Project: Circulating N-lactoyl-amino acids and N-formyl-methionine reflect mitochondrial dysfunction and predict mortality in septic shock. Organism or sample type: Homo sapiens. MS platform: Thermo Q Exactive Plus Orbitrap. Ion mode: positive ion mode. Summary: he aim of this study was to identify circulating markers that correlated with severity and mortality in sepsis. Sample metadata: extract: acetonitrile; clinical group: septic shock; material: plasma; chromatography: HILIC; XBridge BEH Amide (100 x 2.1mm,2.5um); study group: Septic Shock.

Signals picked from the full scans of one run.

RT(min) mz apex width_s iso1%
2.32 450.051 1.9e5 20 -
2.32 488.229 1.7e5 10 -
2.32 297.181 1.5e5 26 -
2.32 124.083 1.4e5 23 -
2.32 127.087 1.4e5 27 -
2.32 574.317 1.3e5 24 -
2.32 500.151 1.3e5 15 -
2.32 528.309 1.3e5 10 -
2.32 510.392 1.2e5 21 -
2.32 558.295 1.1e5 29 -
2.32 242.096 1.0e5 10 -
2.32 92.037 9.8e4 58 -
2.34 554.393 5.3e5 27 33
2.34 483.327 3.5e5 24 17
2.34 534.295 3.4e5 29 -
2.34 479.296 3.1e5 21 -
2.34 124.076 2.5e5 14 -
2.34 120.081 2.3e5 21 -
2.34 224.066 1.9e5 12 -
2.34 540.126 1.6e5 19 -
2.34 112.076 1.4e5 14 -
2.34 236.164 1.1e5 20 -
2.34 117.070 1.1e5 19 -
2.34 231.076 9.9e4 19 -
2.34 123.092 9.8e4 12 -
2.34 414.321 9.6e4 19 -
2.34 220.141 9.5e4 22 -
2.34 445.100 9.3e4 9 -
2.36 108.052 1.2e5 20 -
2.36 478.079 1.1e5 20 -
2.36 218.150 1.1e5 10 -
2.36 243.138 9.7e4 19 -
2.38 375.137 1.3e6 20 21
2.38 241.093 1.1e6 14 -
2.38 116.071 6.1e5 13 -
2.38 175.048 4.0e5 12 -
2.38 104.107 2.3e5 6 -
2.38 387.293 1.7e5 35 -
2.38 246.181 1.0e5 13 -
2.38 159.080 9.3e4 14 -
